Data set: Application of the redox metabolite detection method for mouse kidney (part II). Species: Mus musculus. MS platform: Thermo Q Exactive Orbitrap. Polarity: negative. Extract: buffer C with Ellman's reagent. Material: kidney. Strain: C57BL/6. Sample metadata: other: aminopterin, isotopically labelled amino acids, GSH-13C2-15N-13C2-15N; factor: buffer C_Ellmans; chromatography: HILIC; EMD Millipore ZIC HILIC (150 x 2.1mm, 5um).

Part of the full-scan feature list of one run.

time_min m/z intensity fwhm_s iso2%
7.37 275.002 2.1e5 22 -
7.37 169.062 1.8e5 16 -
7.37 265.074 1.3e5 9 -
7.37 229.083 1.2e5 13 -
7.37 367.999 8.9e4 21 -
7.37 373.529 7.8e4 9 -
7.40 195.571 3.0e5 16 -
7.40 96.977 2.8e5 15 -
7.40 442.557 1.4e5 9 -
7.40 196.029 1.0e5 30 -
7.40 270.008 8.0e4 13 -
7.42 341.975 7.8e5 20 -
7.42 135.971 5.2e5 46 -
7.42 458.903 3.7e5 86 -
7.42 302.136 3.5e5 18 -
7.42 88.040 2.6e5 19 -
7.42 162.041 2.3e5 49 -
7.42 330.047 2.0e5 22 -
7.42 155.993 2.0e5 27 -
7.42 146.046 1.3e5 22 -
7.42 149.046 1.1e5 16 -
7.42 277.527 1.1e5 10 -
7.42 586.097 9.5e4 12 -
7.42 405.066 9.3e4 22 -
7.42 150.564 9.0e4 7 -
7.42 233.030 9.0e4 16 -
7.45 120.070 1.7e5 18 -
7.45 202.049 1.6e5 19 -
7.45 300.040 1.4e5 28 -
7.45 177.033 1.4e5 16 -
7.45 346.056 8.4e4 22 -
7.45 343.971 7.9e4 15 -
7.45 267.109 7.3e4 13 -
7.45 94.993 7.1e4 49 -
7.47 364.053 2.3e5 19 -
7.47 323.102 1.4e5 13 -
7.47 250.984 9.8e4 15 -
7.47 576.051 9.2e4 10 -
7.50 131.046 1.8e5 18 -
7.50 432.085 1.1e5 4 -
7.50 144.030 8.9e4 27 -
7.50 614.037 7.2e4 11 -
7.51 351.074 1.1e5 15 -
7.52 151.061 7.8e5 19 -
7.52 151.997 4.8e5 10 -
7.52 190.094 3.8e5 18 -
7.52 393.073 2.4e5 16 -
7.52 342.979 1.1e5 20 -
7.52 393.092 9.8e4 11 -
7.52 187.098 7.6e4 27 -
7.54 283.068 8.4e5 17 -
7.54 403.061 5.0e5 17 -
7.54 96.977 2.8e5 18 -
7.54 341.833 2.2e5 10 41
7.54 353.009 2.0e5 15 -
7.54 187.109 1.9e5 18 -
7.54 169.850 1.4e5 10 -
7.54 122.976 8.1e4 49 -
7.54 277.944 7.9e4 7 -
7.56 382.063 5.9e5 19 -
7.57 185.112 3.0e5 198 -
7.57 381.079 2.1e5 15 -
7.57 381.031 1.5e5 32 -
7.57 294.009 1.0e5 16 -
7.57 149.097 9.0e4 55 -
7.57 167.852 9.0e4 7 -
7.57 303.036 8.2e4 17 -
7.57 252.935 7.8e4 15 -
7.57 100.040 7.3e4 21 -
7.59 89.024 8.7e5 21 -
7.59 86.025 1.4e5 28 -
7.59 616.088 1.2e5 13 -
7.59 192.040 1.1e5 28 -
7.59 383.066 1.0e5 16 -
7.59 305.000 9.4e4 15 -
7.59 114.020 8.2e4 33 -
7.59 141.092 7.5e4 27 -
7.59 289.104 7.4e4 13 -
7.59 135.045 7.4e4 46 -
7.61 404.065 7.6e4 15 -
7.62 251.997 3.3e5 17 -
7.62 281.955 2.7e5 13 83
7.62 224.002 1.6e5 13 -
7.62 339.835 1.5e5 12 -
7.62 518.025 1.2e5 15 -
7.62 295.987 1.2e5 17 -
7.62 185.082 1.2e5 18 -
7.62 197.977 1.1e5 18 -
7.62 191.989 1.1e5 22 -
7.62 140.919 9.7e4 18 -
7.62 254.933 7.2e4 15 -
7.64 302.007 1.5e5 12 -
7.64 76.970 5.6e5 44 -
7.64 395.995 5.2e5 23 -
7.64 78.919 3.3e5 21 -
7.64 271.960 2.1e5 12 -
7.64 189.052 2.1e5 34 -
7.64 269.962 1.9e5 13 -
7.64 376.018 1.4e5 28 -
7.64 749.037 1.4e5 15 -
7.64 609.020 1.3e5 16 -
7.64 88.988 1.3e5 45 -
7.64 566.040 9.5e4 15 -
7.64 196.007 8.6e4 19 -
7.64 159.066 8.3e4 30 -
7.64 167.971 7.5e4 10 -
7.66 455.936 1.5e5 9 -
7.66 386.034 7.6e4 12 -
7.67 377.013 1.5e5 29 -
7.67 142.917 1.3e5 19 -
7.67 175.061 1.1e5 15 -
7.67 307.987 1.0e5 16 -
7.67 390.049 7.2e4 16 -
7.67 111.020 7.2e4 21 -
7.69 80.917 3.3e5 22 -
7.69 327.047 2.5e5 15 -
7.69 159.078 1.1e5 16 -
7.69 98.490 1.1e5 42 -
7.69 116.983 9.2e4 30 -
7.69 127.999 7.7e4 45 -
7.69 217.119 7.5e4 13 -
7.71 295.885 2.4e5 12 69
7.71 381.048 9.7e4 16 -
7.72 362.054 1.8e5 12 -
7.72 163.017 1.6e5 13 -
7.72 300.009 1.4e5 15 -
7.72 453.939 1.2e5 14 -
7.72 125.900 1.1e5 13 -
7.72 380.986 1.0e5 25 -
7.72 490.030 9.1e4 8 -
7.72 377.059 7.7e4 13 -
7.74 96.970 9.3e5 6 -
7.74 277.086 2.6e5 13 -
7.74 376.050 1.9e5 10 -
7.74 344.976 1.6e5 13 -
7.74 542.040 1.5e5 16 -
7.74 141.067 1.3e5 19 -
7.74 362.987 1.2e5 21 -
7.74 169.087 8.7e4 6 -
7.74 208.007 8.5e4 24 -
7.74 266.014 8.0e4 7 -
7.77 287.052 1.5e5 18 -
7.79 265.011 5.0e5 30 -
7.79 359.048 4.5e5 18 -
7.79 256.059 3.2e5 11 -
7.79 247.994 2.2e5 13 -
7.79 186.502 2.0e5 32 -
7.79 182.028 2.0e5 30 -
7.79 366.062 1.8e5 15 -
7.79 161.995 1.2e5 25 -
7.79 249.991 8.8e4 10 -
7.79 266.002 8.6e4 10 -
7.79 560.028 8.0e4 7 -
7.79 372.079 7.9e4 16 -
7.81 285.017 2.4e5 28 -
7.82 226.012 5.4e5 29 -
7.82 249.034 4.3e5 28 -
7.82 356.055 3.8e5 21 -
7.82 349.039 1.9e5 12 -
7.82 351.141 1.3e5 15 -
7.82 354.068 1.0e5 13 -
7.82 222.981 7.2e4 11 -
7.84 384.116 3.7e5 25 -
7.84 284.025 3.2e5 30 -
7.84 266.998 3.0e5 22 -
7.84 163.032 2.5e5 16 -
7.84 535.117 1.7e5 15 -
7.84 116.035 1.5e5 32 -
7.84 345.027 1.2e5 13 -
7.87 369.099 8.5e5 16 -
7.87 258.056 1.6e5 7 -
7.87 231.023 1.0e5 9 -
7.87 357.057 9.7e4 19 -
7.87 162.987 8.6e4 19 -
7.87 141.017 8.2e4 12 -
7.87 200.174 7.7e4 25 -
7.88 334.047 9.0e5 16 -
7.88 380.065 8.2e4 6 -
7.89 132.868 3.1e5 29 -
7.89 228.009 2.0e5 16 -
7.89 255.032 1.6e5 3 -
7.89 130.981 1.5e5 21 -
7.89 373.063 1.3e5 19 -
7.89 74.962 1.2e5 13 -
7.89 173.082 1.1e5 15 -
7.89 288.145 1.1e5 10 -
7.89 209.989 7.5e4 6 -
7.91 201.052 3.1e5 16 -
7.91 369.014 1.8e5 11 -
7.91 229.997 1.8e5 29 -
7.91 220.983 1.8e5 15 -
7.91 246.109 1.4e5 19 -
7.91 400.110 1.4e5 13 -
7.91 145.051 1.3e5 38 -
7.91 303.058 1.3e5 12 -
7.91 158.127 1.2e5 155 -
7.91 134.047 9.9e4 15 -
7.91 199.805 9.9e4 6 -
7.91 486.022 9.1e4 9 -
7.91 633.178 8.8e4 6 -
7.91 365.084 8.2e4 11 -
7.91 267.006 7.4e4 4 -
7.93 324.130 1.6e5 13 -
7.94 343.052 2.0e5 16 -
7.94 299.062 1.9e5 9 -
7.94 134.865 1.9e5 26 -
7.94 353.036 1.8e5 21 -
7.94 333.069 1.6e5 8 -
7.94 99.045 1.0e5 19 -
7.94 431.031 9.7e4 4 -
7.94 246.057 8.9e4 7 -
7.96 329.073 2.9e5 10 -
7.96 336.062 2.9e5 10 -
7.96 500.078 9.5e4 16 -
7.96 503.005 8.2e4 15 -
7.96 91.022 8.2e5 28 -
7.96 165.029 6.2e5 18 -
7.96 73.029 5.4e5 35 -
7.96 481.023 4.0e5 12 -
7.96 163.018 2.6e5 18 -
7.96 160.098 2.6e5 22 -
7.96 197.808 2.1e5 16 -
7.96 92.928 1.4e5 19 -
7.96 296.135 1.2e5 6 -
7.96 317.032 8.2e4 7 -
7.96 228.205 7.6e4 10 -
7.96 227.071 7.3e4 4 -
7.96 272.976 7.3e4 4 -
7.98 363.038 4.2e5 10 -
7.98 381.048 1.6e5 5 -
7.98 272.054 1.1e5 16 -
7.98 362.042 1.1e5 22 -
7.98 329.063 8.1e4 7 -
7.99 485.019 5.1e5 10 -
7.99 198.072 4.6e5 16 -
7.99 158.119 2.6e5 12 -
7.99 341.019 1.9e5 9 -
7.99 229.000 1.0e5 10 -
7.99 147.086 8.9e4 10 -
7.99 364.057 7.1e4 4 -
8.01 403.556 2.9e5 12 -
8.01 478.096 9.0e5 12 7
8.01 115.004 4.5e5 9 -
8.01 254.697 4.2e5 11 -
8.01 796.098 2.2e5 10 -
8.01 693.017 1.2e5 16 -
8.01 419.091 1.1e5 12 -
8.01 197.078 1.1e5 15 -
8.01 154.015 1.0e5 9 -
8.04 123.999 8.3e5 19 -
8.04 226.000 6.5e5 16 -
8.04 257.981 6.0e5 3 -
8.04 199.991 3.9e5 22 -
8.04 114.476 3.9e5 18 -
8.04 339.074 2.0e5 9 -
8.04 365.054 1.5e5 19 -
8.04 482.026 1.3e5 9 -
8.04 316.960 1.1e5 12 -
8.04 71.991 1.0e5 9 -
8.04 70.556 9.9e4 16 -
8.04 310.998 9.2e4 4 -
8.06 287.125 1.2e5 11 -
8.06 404.057 1.1e5 12 -
8.06 173.093 8.1e5 15 -
8.06 155.000 7.5e5 19 -
8.06 99.009 6.0e5 44 -
8.06 117.019 5.9e5 135 -
8.06 75.009 4.1e5 22 -
8.06 308.067 3.9e5 13 -
8.06 311.062 3.9e5 11 -
8.06 228.951 3.1e5 19 -
8.06 198.986 3.0e5 22 -
8.06 239.004 2.8e5 12 -
8.06 317.016 2.5e5 12 -
8.06 357.068 2.4e5 17 -
8.06 315.057 1.9e5 9 -
8.06 195.811 1.8e5 7 -
8.06 74.962 1.2e5 9 -
8.06 192.988 1.2e5 10 -
8.06 269.014 1.1e5 16 -
8.06 220.119 1.1e5 10 -
8.06 372.949 9.6e4 12 -
8.06 316.927 9.3e4 4 -
8.06 476.117 8.9e4 12 -
8.06 491.006 8.1e4 4 -
8.06 300.039 8.0e4 6 -
8.06 76.003 7.7e4 9 -
8.06 562.953 7.4e4 4 -
8.06 350.053 7.4e4 9 -
8.06 343.034 7.4e4 4 -
8.06 294.179 7.2e4 4 -
8.08 310.050 1.4e5 21 -
8.08 320.998 6.2e5 18 -
8.08 117.997 2.7e5 19 -
8.08 320.983 2.4e5 11 -
8.08 271.067 1.7e5 9 -
8.08 123.009 9.4e4 6 -
8.08 345.068 9.0e4 6 -
8.08 374.907 7.3e4 4 -
8.10 408.888 1.1e5 6 -
8.11 154.963 8.2e5 19 -
8.11 509.018 7.3e5 16 8
8.11 214.996 6.3e5 16 -
8.11 108.004 5.4e5 18 -
8.11 157.037 5.1e5 25 -
8.11 341.147 4.1e5 14 -
8.11 155.993 4.0e5 19 -
8.11 182.010 3.1e5 18 -
8.11 692.014 3.0e5 19 -
8.11 289.037 2.6e5 15 -
8.11 140.984 2.3e5 19 -
8.11 310.067 2.2e5 10 -
8.11 507.002 2.1e5 22 -
8.11 79.249 1.9e5 16 -
8.11 313.024 1.9e5 7 -
8.11 216.993 1.7e5 18 -
8.11 272.975 1.7e5 4 -
8.11 107.991 1.7e5 9 -
8.11 70.557 1.5e5 9 -
8.11 332.125 1.3e5 7 -
8.11 672.944 1.2e5 13 -
8.11 461.014 1.1e5 6 -
8.11 396.932 1.1e5 12 -
8.11 320.092 1.1e5 15 -
8.11 301.104 1.1e5 18 -
8.11 273.958 9.7e4 4 -
8.11 239.060 9.0e4 6 -
8.11 376.958 7.5e4 4 -
8.11 291.083 7.5e4 6 -
8.11 285.878 7.4e4 12 -
8.11 312.066 7.3e4 9 -
8.13 678.957 1.9e5 14 -
8.13 656.973 9.1e5 13 26
8.13 138.968 8.7e5 18 -
8.13 546.958 6.1e5 16 13
8.13 563.042 5.6e5 13 9
8.13 126.968 3.3e5 16 -
8.13 108.992 3.2e5 16 -
8.13 213.982 3.0e5 99 -
8.13 157.992 2.6e5 19 -
8.13 110.991 2.0e5 16 -
8.13 372.911 1.8e5 12 -
8.13 353.053 1.6e5 11 -
8.13 368.158 1.1e5 13 -
8.13 148.023 1.1e5 6 -
8.13 362.042 1.1e5 6 -
8.13 224.083 1.0e5 4 -
8.13 332.147 9.7e4 6 -
8.13 322.994 9.6e4 4 -
8.13 326.073 9.5e4 6 -
8.13 238.007 9.4e4 4 -
8.13 389.066 8.2e4 6 -
8.13 694.010 8.1e4 12 -
8.13 385.110 8.0e4 4 -
8.13 334.991 7.7e4 3 -
8.13 322.001 7.2e4 9 -
8.13 364.070 7.2e4 12 -
8.13 227.480 7.1e4 3 -
8.16 147.018 4.6e5 21 -
8.16 182.988 3.7e5 15 -
8.16 297.047 1.4e5 18 -
8.16 247.047 1.0e5 4 -
8.16 679.960 1.0e5 6 -
8.16 420.965 9.0e4 14 -
8.16 437.070 8.4e4 4 -
8.18 115.004 9.2e5 10 -
8.18 246.046 2.3e5 14 -
8.18 463.012 2.2e5 12 -
8.18 462.005 1.8e5 10 -
8.18 354.947 1.6e5 12 -
8.18 259.130 1.2e5 9 -
8.18 333.062 9.9e4 12 -
8.18 585.024 8.0e4 7 -
8.18 356.971 7.8e4 6 -
8.18 386.140 7.4e4 10 -
8.21 250.980 1.7e5 12 -
8.21 125.900 1.4e5 6 -
8.21 200.020 1.1e5 6 -
8.21 323.043 1.1e5 10 -
8.21 391.065 1.0e5 9 -
8.21 288.041 9.8e4 7 -
8.21 257.078 8.2e4 5 -
8.21 116.983 7.8e4 19 -
8.21 254.034 7.7e4 9 -
8.21 300.039 7.2e4 4 -
8.23 222.992 8.0e4 16 -
8.23 291.036 6.6e5 18 -
8.23 309.916 3.5e5 18 -
8.23 334.059 3.3e5 15 -
8.23 508.034 1.9e5 10 -
8.23 390.049 1.6e5 9 -
8.23 325.095 1.5e5 12 -
8.23 371.047 1.3e5 15 -
8.23 378.966 7.4e4 4 -
8.26 437.026 2.6e5 12 -
8.26 134.047 2.2e5 10 -
8.26 273.109 1.4e5 15 -
8.26 247.994 1.1e5 14 -
8.26 391.033 9.9e4 12 -
8.26 290.990 9.8e4 25 -
